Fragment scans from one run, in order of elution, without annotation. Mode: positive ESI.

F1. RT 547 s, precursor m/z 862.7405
545.450 = 0.012
547.474 = 0.026
549.477 = 0.016
551.503 = 0.021
562.447 = 0.010
563.470 = 0.061
564.471 = 0.018
565.473 = 0.034
565.495 = 0.017
567.485 = 0.013
571.470 = 0.033
573.483 = 0.021
574.485 = 0.012
575.502 = 0.063
577.517 = 0.026
588.479 = 0.014
589.485 = 0.048
591.491 = 0.036
601.520 = 0.089
603.534 = 0.049
617.501 = 0.014
619.526 = 0.011
761.596 = 0.028
780.548 = 0.055
804.686 = 0.019
827.719 = 0.149
845.719 = 0.082
862.742 = 1.000

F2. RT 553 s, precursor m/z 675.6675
360.352 = 0.384
640.628 = 1.000
658.638 = 0.042
675.665 = 0.154

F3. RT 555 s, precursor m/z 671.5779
147.117 = 0.023
161.134 = 0.032
175.150 = 0.024
303.237 = 0.036
367.331 = 0.032
369.352 = 0.685
370.345 = 0.025
393.298 = 0.053
397.367 = 0.023
635.601 = 0.023
636.600 = 0.112
640.620 = 0.039
640.640 = 0.037
671.580 = 1.000

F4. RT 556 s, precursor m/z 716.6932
59.063 = 0.252
714.275 = 0.009
716.693 = 1.000

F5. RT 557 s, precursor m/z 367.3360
88.113 = 1.000
89.116 = 0.352
133.101 = 0.034
145.099 = 0.053
322.312 = 0.070
367.335 = 0.952

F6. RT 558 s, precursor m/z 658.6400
360.352 = 0.158
640.629 = 1.000
658.644 = 0.124

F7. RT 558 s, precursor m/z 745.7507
71.084 = 0.039
80.947 = 0.031
88.077 = 0.215
88.112 = 1.000
184.074 = 0.326
573.509 = 0.247
680.640 = 0.060
680.669 = 0.120
685.620 = 0.270
687.547 = 0.090
687.592 = 0.240
710.486 = 0.092
727.718 = 0.093

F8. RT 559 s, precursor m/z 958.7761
88.113 = 0.034
301.140 = 0.237
680.620 = 1.000

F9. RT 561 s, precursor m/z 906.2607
207.031 = 0.007
221.084 = 0.027
281.051 = 0.031
295.102 = 0.012
341.019 = 0.034
355.070 = 0.109
369.122 = 0.005
415.036 = 0.010
429.089 = 0.160
503.109 = 0.017
577.125 = 0.006
651.147 = 0.006
889.234 = 0.013
906.263 = 1.000

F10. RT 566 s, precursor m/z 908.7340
184.073 = 0.015
337.274 = 0.010
339.288 = 0.007
573.489 = 0.016
587.468 = 0.023
597.486 = 0.188
599.502 = 0.138
601.520 = 0.036
611.466 = 0.011
613.485 = 0.013
621.492 = 0.018
623.505 = 0.043
625.511 = 0.011
649.527 = 0.008
873.699 = 0.011
891.715 = 0.100
908.742 = 1.000

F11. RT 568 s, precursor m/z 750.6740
88.113 = 0.083
451.377 = 0.042
453.394 = 0.112
463.381 = 0.013
465.380 = 0.014
477.396 = 0.112
479.408 = 0.061
491.408 = 0.047
493.419 = 0.029
494.489 = 0.007
505.424 = 0.028
507.442 = 0.034
521.450 = 0.018
522.520 = 0.010
533.463 = 0.014
535.477 = 0.016
540.541 = 0.008
549.487 = 0.078
561.488 = 0.036
563.501 = 0.015
575.503 = 0.082
577.514 = 0.019
589.512 = 0.016
603.538 = 0.010
715.668 = 0.007
732.724 = 0.010
733.622 = 0.007
750.663 = 1.000

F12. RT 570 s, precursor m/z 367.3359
88.113 = 1.000
89.116 = 0.331
367.339 = 0.187

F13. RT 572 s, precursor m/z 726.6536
88.112 = 0.015
439.381 = 0.010
439.404 = 0.006
453.393 = 0.126
467.412 = 0.139
480.407 = 0.006
481.425 = 0.197
481.473 = 0.009
493.874 = 0.006
495.441 = 0.080
509.454 = 0.157
509.497 = 0.008
523.476 = 0.058
537.485 = 0.033
537.515 = 0.008
543.487 = 0.013
667.501 = 0.027
685.443 = 0.025
709.507 = 0.008
726.664 = 1.000

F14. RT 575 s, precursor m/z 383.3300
301.142 = 0.642
383.331 = 1.000

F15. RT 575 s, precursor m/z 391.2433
71.087 = 0.033
149.023 = 1.000
167.034 = 0.149
279.160 = 0.090

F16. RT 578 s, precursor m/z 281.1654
121.027 = 0.038
122.032 = 0.038
149.022 = 0.488
150.026 = 0.859
151.027 = 1.000
205.082 = 0.040
206.088 = 0.074
207.091 = 0.194
281.165 = 0.207

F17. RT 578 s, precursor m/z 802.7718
161.132 = 0.045
184.072 = 0.065
264.269 = 0.083
501.394 = 0.063
502.399 = 0.163
502.499 = 0.078
503.405 = 0.332
505.425 = 0.207
507.442 = 0.066
522.514 = 0.035
527.416 = 0.061
528.413 = 0.263
529.416 = 0.300
531.432 = 0.043
543.443 = 0.045
545.453 = 0.082
547.476 = 0.094
557.454 = 0.033
561.479 = 0.054
573.493 = 0.110
575.501 = 0.050
577.521 = 0.126
578.522 = 0.623
579.526 = 1.000
601.521 = 0.609
784.750 = 0.581
785.668 = 0.084

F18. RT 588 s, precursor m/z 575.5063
95.089 = 0.036
149.022 = 0.657
150.025 = 0.206
205.085 = 0.416
206.091 = 0.236
263.230 = 0.032
279.156 = 1.000
280.164 = 0.767

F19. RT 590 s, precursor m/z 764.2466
102.127 = 0.053
184.076 = 0.137
185.078 = 0.178
467.399 = 0.038
491.424 = 0.155
551.521 = 0.164
575.493 = 0.126
579.524 = 1.000
579.560 = 0.210
623.525 = 0.174

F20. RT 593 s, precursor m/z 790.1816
184.070 = 0.914
184.093 = 0.049
491.401 = 0.160
492.511 = 0.080
549.474 = 0.339
549.506 = 0.085
551.500 = 1.000
551.516 = 0.636
577.529 = 0.695
771.799 = 0.201
772.744 = 0.402

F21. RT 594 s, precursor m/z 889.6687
88.112 = 0.122
89.115 = 0.014
575.504 = 0.046
576.503 = 0.111
578.520 = 0.022
589.481 = 0.016
590.484 = 0.026
592.498 = 0.012
601.516 = 0.161
602.519 = 0.392
603.534 = 0.059
604.536 = 0.158
823.690 = 0.017
872.733 = 0.052
889.669 = 1.000

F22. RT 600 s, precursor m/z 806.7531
263.236 = 0.039
507.440 = 0.585
509.456 = 0.989
519.437 = 0.128
521.456 = 0.492
523.472 = 0.037
533.456 = 0.533
535.472 = 0.790
537.485 = 0.035
547.472 = 1.000
549.487 = 0.210
561.488 = 0.870
563.501 = 0.312
575.503 = 0.302
577.517 = 0.039
589.518 = 0.262
603.535 = 0.073
789.695 = 0.085

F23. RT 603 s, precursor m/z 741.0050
313.269 = 0.007
327.276 = 0.027
350.331 = 0.009
439.414 = 0.016
467.406 = 0.180
467.456 = 0.011
495.413 = 0.017
495.445 = 0.064
495.463 = 0.011
503.092 = 0.006
523.452 = 0.011
523.482 = 0.034
576.845 = 0.177
658.921 = 0.134
658.956 = 0.051
705.670 = 0.121
705.701 = 0.036
741.003 = 1.000

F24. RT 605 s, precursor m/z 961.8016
59.062 = 0.039
876.713 = 0.093
901.724 = 0.128
903.733 = 0.079
944.792 = 0.005
961.796 = 1.000

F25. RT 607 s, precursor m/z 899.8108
262.223 = 0.032
575.500 = 0.046
576.504 = 0.061
577.511 = 0.080
578.514 = 0.060
597.483 = 0.042
598.491 = 0.194
599.498 = 0.448
600.503 = 0.519
601.513 = 0.650
602.518 = 0.737
603.527 = 0.440
604.530 = 0.379
605.543 = 0.031
624.506 = 0.031
625.511 = 0.069
626.517 = 0.068
627.529 = 0.035
628.530 = 0.042
864.740 = 0.124
882.756 = 1.000
896.911 = 0.050

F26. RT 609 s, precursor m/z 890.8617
88.113 = 0.678
575.504 = 0.276
577.520 = 1.000
591.500 = 0.054
603.536 = 0.543
605.551 = 0.095
617.516 = 0.055
873.751 = 0.188

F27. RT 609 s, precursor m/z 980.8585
102.128 = 0.192
429.103 = 0.006
430.094 = 0.008
547.483 = 0.006
575.501 = 0.017
846.751 = 0.045
846.785 = 0.014
945.760 = 0.011
945.820 = 0.011
980.860 = 1.000

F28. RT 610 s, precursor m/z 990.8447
88.112 = 0.204
223.066 = 0.116
267.000 = 0.121
268.989 = 0.066
281.052 = 0.224
297.077 = 0.168
298.074 = 0.069
341.013 = 0.218
342.015 = 0.074
355.068 = 0.680
356.071 = 0.280
357.067 = 0.162
371.101 = 0.654
372.100 = 0.304
373.097 = 0.217
429.088 = 0.241
430.081 = 0.089
445.117 = 0.257
445.144 = 0.079
446.115 = 0.185
447.121 = 0.137
503.112 = 0.133
519.145 = 0.080
826.723 = 0.064
973.656 = 0.162
973.686 = 0.083
973.772 = 0.170
990.855 = 1.000

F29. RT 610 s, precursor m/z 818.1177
184.070 = 0.623
185.087 = 0.072
186.091 = 0.096
518.526 = 0.161
520.540 = 0.403
521.453 = 0.807
800.780 = 1.000

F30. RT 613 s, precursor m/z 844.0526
184.074 = 0.145
549.469 = 1.000
571.476 = 0.680
601.529 = 0.349
826.805 = 0.409

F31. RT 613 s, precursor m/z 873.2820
261.221 = 0.035
263.237 = 0.081
313.274 = 0.043
337.274 = 0.036
573.487 = 0.542
574.494 = 0.104
575.502 = 1.000
576.507 = 0.287
577.517 = 0.219
578.524 = 0.042
599.502 = 0.874
600.509 = 0.235
601.518 = 0.452
602.524 = 0.089
837.735 = 0.066
855.744 = 0.419
856.748 = 0.181

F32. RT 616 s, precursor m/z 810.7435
184.073 = 0.137
496.450 = 0.010
509.452 = 0.023
510.440 = 0.011
510.461 = 0.033
511.457 = 0.046
522.464 = 0.030
523.469 = 0.031
524.480 = 0.037
525.475 = 0.024
535.469 = 0.029
536.477 = 0.099
537.479 = 0.139
538.488 = 0.064
539.495 = 0.086
549.488 = 0.024
550.466 = 0.016
550.506 = 0.026
551.497 = 0.088
552.508 = 0.031
553.509 = 0.037
563.494 = 0.010
564.508 = 0.038
565.507 = 0.067
578.523 = 0.011
579.525 = 0.010
592.536 = 0.014
810.743 = 1.000

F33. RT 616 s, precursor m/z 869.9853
237.232 = 0.205
241.190 = 0.310
263.253 = 0.162
264.265 = 0.649
265.273 = 0.515
523.455 = 0.304
523.476 = 0.381
549.497 = 0.858
552.496 = 0.156
552.511 = 0.234
553.506 = 0.313
554.520 = 0.235
571.487 = 0.159
572.490 = 0.159
573.484 = 0.319
578.523 = 1.000
589.516 = 0.323
589.600 = 0.444
596.506 = 0.650
598.477 = 0.325
599.501 = 0.407
603.535 = 0.368
782.582 = 0.465
852.726 = 0.583
852.753 = 0.194
853.707 = 0.291
855.743 = 0.195
866.944 = 0.196

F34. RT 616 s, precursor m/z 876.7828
262.226 = 0.006
263.234 = 0.006
551.497 = 0.005
574.489 = 0.015
575.495 = 0.046
576.501 = 0.085
577.507 = 0.129
578.513 = 0.143
579.520 = 0.121
580.521 = 0.039
581.528 = 0.027
600.507 = 0.026
601.509 = 0.076
602.510 = 0.125
603.516 = 0.087
604.524 = 0.020
605.533 = 0.015
841.744 = 0.009
858.761 = 0.007
859.757 = 0.132
876.783 = 1.000

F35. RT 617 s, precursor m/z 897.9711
293.228 = 0.032
311.238 = 0.070
312.241 = 0.040
313.275 = 0.067
314.278 = 0.034
549.488 = 0.035
550.492 = 0.058
551.504 = 0.668
552.508 = 1.000
575.506 = 0.120
576.506 = 0.107
577.521 = 0.066
578.521 = 0.091
598.493 = 0.035
599.504 = 0.646
600.511 = 0.060
601.520 = 0.795
603.534 = 0.170
623.505 = 0.259
624.509 = 0.567
625.519 = 0.079
863.752 = 0.043
880.744 = 0.325
881.760 = 0.375

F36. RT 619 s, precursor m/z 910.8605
203.179 = 0.046
262.252 = 0.051
269.226 = 0.046
287.239 = 0.063
327.291 = 0.044
337.275 = 0.039
339.290 = 0.057
563.506 = 0.171
565.518 = 0.053
577.518 = 0.211
589.519 = 1.000
591.537 = 0.252
601.514 = 0.042
611.501 = 0.262
612.610 = 0.096
613.518 = 0.151
623.503 = 0.255
625.522 = 0.148
630.615 = 0.070
637.518 = 0.154
651.536 = 0.055
828.718 = 0.164
875.744 = 0.030
892.848 = 0.588
893.762 = 0.493
903.743 = 0.040

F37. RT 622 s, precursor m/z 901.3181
269.226 = 0.047
270.229 = 0.047
287.237 = 0.067
288.241 = 0.071
313.272 = 0.059
314.277 = 0.066
339.289 = 0.051
340.293 = 0.063
576.505 = 0.101
577.518 = 0.383
578.523 = 0.906
579.526 = 1.000
580.524 = 0.203
596.856 = 0.065
599.500 = 0.078
600.502 = 0.265
601.510 = 0.357
602.517 = 0.151
603.524 = 0.119
604.536 = 0.084
625.522 = 0.059
626.521 = 0.277
627.526 = 0.421
628.529 = 0.101
882.870 = 0.045
883.766 = 0.384
884.774 = 0.200
901.323 = 0.205

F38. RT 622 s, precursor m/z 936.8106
339.294 = 0.011
563.506 = 0.008
575.503 = 0.012
577.522 = 0.008
589.521 = 0.064
591.533 = 0.105
603.531 = 0.021
615.535 = 0.032
617.566 = 0.011
623.488 = 0.009
625.502 = 0.007
632.630 = 0.009
635.494 = 0.009
637.520 = 0.035
639.514 = 0.008
639.548 = 0.009
649.518 = 0.032
854.726 = 0.233
918.849 = 0.013
918.881 = 0.009
919.779 = 0.062
936.803 = 1.000

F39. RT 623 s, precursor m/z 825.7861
496.443 = 0.031
523.471 = 0.148
524.475 = 0.391
525.480 = 0.499
526.481 = 0.355
549.493 = 0.108
550.490 = 0.538
551.494 = 1.000
552.500 = 0.965
553.509 = 0.282
554.514 = 0.250
578.526 = 0.216
579.525 = 0.454
580.528 = 0.450
607.569 = 0.035
808.739 = 0.059

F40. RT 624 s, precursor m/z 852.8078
549.487 = 0.031
550.491 = 0.159
551.494 = 0.380
552.499 = 0.597
553.506 = 0.487
554.511 = 0.332
555.514 = 0.223
575.499 = 0.040
576.508 = 0.235
577.509 = 0.626
578.514 = 1.000
579.516 = 0.790
580.528 = 0.291
581.531 = 0.172
605.543 = 0.064
606.545 = 0.107
607.551 = 0.070
835.757 = 0.078

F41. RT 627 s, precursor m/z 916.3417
610.875 = 0.127
611.879 = 0.815
612.886 = 0.759
613.892 = 0.397
614.895 = 0.048
916.340 = 1.000

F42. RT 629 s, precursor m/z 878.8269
264.239 = 0.038
553.510 = 0.043
554.509 = 0.038
576.506 = 0.317
577.504 = 0.771
578.515 = 0.993
579.520 = 1.000
580.521 = 0.773
581.531 = 0.425
602.523 = 0.212
603.520 = 0.675
604.529 = 0.871
605.526 = 0.741
606.523 = 0.044
606.546 = 0.046
607.556 = 0.038
861.773 = 0.293

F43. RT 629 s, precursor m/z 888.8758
575.505 = 0.049
589.520 = 1.000
591.536 = 0.595
601.520 = 0.646
603.536 = 0.346
615.532 = 0.046
617.549 = 0.032
871.775 = 0.143

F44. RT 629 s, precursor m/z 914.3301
591.535 = 0.011
592.536 = 0.020
608.861 = 0.030
609.867 = 0.286
610.874 = 0.342
611.880 = 0.262
612.884 = 0.156
613.889 = 0.056
895.867 = 0.071
896.869 = 0.034
914.329 = 1.000

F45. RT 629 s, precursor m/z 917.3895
611.879 = 0.123
612.885 = 1.000
613.892 = 0.662
614.894 = 0.084

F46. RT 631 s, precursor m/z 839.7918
523.466 = 0.159
524.472 = 0.234
537.478 = 0.201
538.497 = 0.315
539.496 = 0.587
540.497 = 0.209
540.517 = 0.087
550.485 = 0.126
551.498 = 0.284
552.493 = 0.162
552.516 = 0.157
553.509 = 0.229
554.512 = 0.140
564.510 = 0.464
565.511 = 1.000
566.518 = 0.832
567.527 = 0.128
568.520 = 0.086
577.517 = 0.160
578.500 = 0.098
579.512 = 0.169
579.537 = 0.168
580.528 = 0.246
580.546 = 0.136
593.543 = 0.136
594.540 = 0.093
594.555 = 0.104
774.539 = 0.100

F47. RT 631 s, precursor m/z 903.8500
59.063 = 0.044
340.291 = 0.045
552.510 = 0.034
553.507 = 0.055
574.493 = 0.034
577.514 = 0.079
578.521 = 0.237
579.526 = 0.328
580.529 = 0.224
600.506 = 0.126
601.512 = 0.382
602.520 = 0.647
603.527 = 0.950
604.532 = 1.000
605.540 = 0.676
606.546 = 0.605
607.555 = 0.144
608.561 = 0.119
627.538 = 0.033
628.535 = 0.180
629.539 = 0.324
630.544 = 0.327
868.772 = 0.109
886.786 = 0.778
900.930 = 0.075

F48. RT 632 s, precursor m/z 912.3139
264.274 = 0.024
565.509 = 0.079
589.506 = 0.026
591.535 = 0.437
607.856 = 0.151
608.864 = 0.176
608.906 = 0.030
609.854 = 0.067
609.875 = 0.104
610.869 = 0.140
611.506 = 0.032
611.865 = 0.062
611.898 = 0.059
612.872 = 0.066
613.532 = 0.061
617.552 = 0.052
625.516 = 0.115
630.611 = 0.023
630.649 = 0.043
632.630 = 0.025
639.530 = 0.038
830.743 = 0.054
877.753 = 0.036
894.861 = 0.520
895.754 = 0.038
895.778 = 0.123
906.771 = 0.206
912.311 = 1.000

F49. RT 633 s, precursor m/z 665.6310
367.335 = 0.035
368.341 = 0.058
369.352 = 0.570
370.355 = 1.000

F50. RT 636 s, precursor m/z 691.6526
369.352 = 0.803
370.356 = 1.000
674.592 = 0.033

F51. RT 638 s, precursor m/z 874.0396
184.072 = 0.054
263.238 = 0.040
264.272 = 0.058
265.273 = 0.079
552.503 = 0.114
573.490 = 0.179
574.492 = 0.438
575.499 = 0.772
576.505 = 1.000
576.646 = 0.085
577.526 = 0.483
578.513 = 0.161
578.558 = 0.096
599.506 = 0.369
600.501 = 0.977
601.520 = 0.555
602.528 = 0.307
603.528 = 0.138
616.614 = 0.055
617.630 = 0.143
758.579 = 0.049
786.604 = 0.075
838.695 = 0.090
838.735 = 0.051
856.746 = 0.574
856.830 = 0.136
856.902 = 0.039
871.032 = 0.039

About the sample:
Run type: pooled QC
Method: positive mode QTOF
Dataset: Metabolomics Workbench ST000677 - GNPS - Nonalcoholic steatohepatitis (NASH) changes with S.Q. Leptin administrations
